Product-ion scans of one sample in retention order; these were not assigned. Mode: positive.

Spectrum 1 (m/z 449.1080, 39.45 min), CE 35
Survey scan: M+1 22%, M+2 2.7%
287.030 (100), 288.179 (2)

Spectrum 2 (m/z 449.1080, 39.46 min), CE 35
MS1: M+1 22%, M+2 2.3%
287.088 (100), 288.093 (2)

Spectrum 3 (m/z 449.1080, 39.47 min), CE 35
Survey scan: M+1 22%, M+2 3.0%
287.099 (100), 288.187 (3)

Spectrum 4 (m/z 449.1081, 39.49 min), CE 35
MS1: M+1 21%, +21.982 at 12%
287.067 (100), 288.184 (3)

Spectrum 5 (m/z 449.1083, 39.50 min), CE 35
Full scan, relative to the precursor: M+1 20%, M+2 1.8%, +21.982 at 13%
287.095 (100), 288.181 (3)

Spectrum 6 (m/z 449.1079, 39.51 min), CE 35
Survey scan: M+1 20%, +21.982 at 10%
287.062 (100), 288.181 (3)

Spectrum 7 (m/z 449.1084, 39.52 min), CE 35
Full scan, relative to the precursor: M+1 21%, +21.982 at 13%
287.040 (100), 288.183 (1)

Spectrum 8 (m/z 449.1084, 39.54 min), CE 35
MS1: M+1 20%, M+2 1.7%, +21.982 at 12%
287.040 (100), 288.152 (3)

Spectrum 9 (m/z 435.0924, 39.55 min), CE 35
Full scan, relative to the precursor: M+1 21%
303.079 (100), 304.204 (5)

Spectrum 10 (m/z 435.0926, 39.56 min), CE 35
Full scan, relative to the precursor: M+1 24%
303.053 (100), 304.092 (6)

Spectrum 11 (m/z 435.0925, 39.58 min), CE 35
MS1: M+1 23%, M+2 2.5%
303.081 (100), 304.094 (6)

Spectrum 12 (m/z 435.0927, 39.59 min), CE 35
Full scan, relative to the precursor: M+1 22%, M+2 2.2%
303.087 (100), 304.197 (6)

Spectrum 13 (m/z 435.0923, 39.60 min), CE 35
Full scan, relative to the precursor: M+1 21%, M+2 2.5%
303.051 (100), 304.077 (5)

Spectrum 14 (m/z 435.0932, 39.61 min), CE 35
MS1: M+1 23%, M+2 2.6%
303.085 (100), 304.108 (7)

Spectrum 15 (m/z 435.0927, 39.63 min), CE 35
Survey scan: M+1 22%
303.045 (100), 304.112 (5)

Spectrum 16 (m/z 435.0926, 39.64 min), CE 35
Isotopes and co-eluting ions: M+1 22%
303.095 (100), 304.125 (7)

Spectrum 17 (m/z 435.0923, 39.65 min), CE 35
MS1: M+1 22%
303.040 (100), 304.184 (7)

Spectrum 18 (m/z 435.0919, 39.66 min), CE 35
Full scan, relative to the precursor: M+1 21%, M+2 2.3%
303.111 (100), 304.092 (6)

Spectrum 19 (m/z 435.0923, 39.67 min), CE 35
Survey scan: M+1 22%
303.055 (100), 304.081 (7)

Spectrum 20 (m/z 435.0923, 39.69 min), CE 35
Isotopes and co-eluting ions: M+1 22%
303.054 (100), 304.154 (6)

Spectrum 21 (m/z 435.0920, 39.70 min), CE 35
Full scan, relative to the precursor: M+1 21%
303.044 (100), 304.192 (5)

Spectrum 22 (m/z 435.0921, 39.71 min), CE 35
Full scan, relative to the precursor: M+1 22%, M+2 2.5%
303.041 (100), 304.087 (6)

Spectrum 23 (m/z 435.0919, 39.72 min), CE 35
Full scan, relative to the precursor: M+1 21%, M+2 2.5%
303.043 (100), 304.002 (7)

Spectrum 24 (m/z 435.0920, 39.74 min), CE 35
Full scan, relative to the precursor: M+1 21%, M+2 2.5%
303.084 (100), 304.113 (7)

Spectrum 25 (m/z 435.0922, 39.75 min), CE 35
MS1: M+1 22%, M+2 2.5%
303.027 (100), 304.023 (7)

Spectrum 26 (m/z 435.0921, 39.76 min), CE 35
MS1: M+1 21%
303.117 (100), 304.137 (6)

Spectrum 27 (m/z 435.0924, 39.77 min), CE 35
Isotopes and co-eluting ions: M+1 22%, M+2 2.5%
303.084 (100), 304.072 (6)

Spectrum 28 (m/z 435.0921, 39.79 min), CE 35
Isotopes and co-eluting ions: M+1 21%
303.096 (100), 304.068 (6)

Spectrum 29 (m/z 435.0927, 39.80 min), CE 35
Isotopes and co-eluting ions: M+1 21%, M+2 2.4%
303.097 (100), 304.172 (6)

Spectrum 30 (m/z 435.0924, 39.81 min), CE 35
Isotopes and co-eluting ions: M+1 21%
303.062 (100), 304.177 (5)

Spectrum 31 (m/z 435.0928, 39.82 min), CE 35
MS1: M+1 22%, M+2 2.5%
303.078 (100), 304.191 (6)

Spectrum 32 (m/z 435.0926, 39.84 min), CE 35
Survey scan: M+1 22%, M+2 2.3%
303.074 (100), 304.080 (6)

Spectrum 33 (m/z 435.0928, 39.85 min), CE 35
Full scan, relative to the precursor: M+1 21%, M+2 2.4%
303.055 (100), 304.159 (6)

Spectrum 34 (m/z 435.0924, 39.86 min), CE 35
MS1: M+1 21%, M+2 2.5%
303.040 (100), 304.043 (6)

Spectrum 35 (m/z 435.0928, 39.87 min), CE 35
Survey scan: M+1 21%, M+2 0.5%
303.067 (100), 304.071 (4)

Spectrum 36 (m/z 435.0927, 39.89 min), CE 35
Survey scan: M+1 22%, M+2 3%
303.056 (100), 304.185 (6)

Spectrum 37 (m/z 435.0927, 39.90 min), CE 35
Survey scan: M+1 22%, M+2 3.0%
303.116 (100), 304.093 (4)

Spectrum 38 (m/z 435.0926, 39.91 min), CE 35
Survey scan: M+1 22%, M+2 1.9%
303.043 (100), 304.057 (6)

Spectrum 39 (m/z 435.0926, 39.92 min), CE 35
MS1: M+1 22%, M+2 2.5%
303.076 (100), 304.121 (6)

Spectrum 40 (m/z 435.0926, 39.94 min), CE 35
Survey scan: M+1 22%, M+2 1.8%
303.059 (100), 304.166 (5)

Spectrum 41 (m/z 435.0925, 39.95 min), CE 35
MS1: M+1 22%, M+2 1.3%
303.060 (100), 304.188 (7)

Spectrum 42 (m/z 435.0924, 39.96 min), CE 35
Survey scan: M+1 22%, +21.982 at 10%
303.122 (100), 304.098 (7)

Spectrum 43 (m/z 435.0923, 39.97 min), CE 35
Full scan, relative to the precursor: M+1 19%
303.071 (100), 304.066 (6)

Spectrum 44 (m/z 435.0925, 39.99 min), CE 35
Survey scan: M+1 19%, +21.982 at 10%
303.090 (100), 304.130 (6)

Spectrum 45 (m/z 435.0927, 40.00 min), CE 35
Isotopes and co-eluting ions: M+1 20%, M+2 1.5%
303.110 (100), 304.198 (7)

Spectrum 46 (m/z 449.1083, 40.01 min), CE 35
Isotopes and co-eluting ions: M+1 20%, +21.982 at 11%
287.062 (100), 288.108 (3)

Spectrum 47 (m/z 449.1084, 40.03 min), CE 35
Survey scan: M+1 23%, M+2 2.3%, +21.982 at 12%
287.071 (100), 288.186 (3)

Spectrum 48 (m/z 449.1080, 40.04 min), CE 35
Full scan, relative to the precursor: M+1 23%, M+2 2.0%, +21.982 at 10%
287.071 (100), 288.176 (2)

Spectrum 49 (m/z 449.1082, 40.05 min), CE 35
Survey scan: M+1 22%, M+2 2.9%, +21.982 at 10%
287.098 (100), 288.189 (3)

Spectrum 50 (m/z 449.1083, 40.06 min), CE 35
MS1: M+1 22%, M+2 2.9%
287.014 (100), 288.009 (3)

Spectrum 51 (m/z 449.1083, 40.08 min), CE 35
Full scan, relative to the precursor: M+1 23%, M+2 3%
287.095 (100), 288.104 (2)

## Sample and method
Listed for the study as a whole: Lotus japonicus, blank sample
Instrument: LTQ-FT (Thermo Fisher Scientific)
Run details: tissue: flower; ecotype: MG-20; organism: Lotus japonicus
Dataset: Lotus japonicus flower metabolite analysis
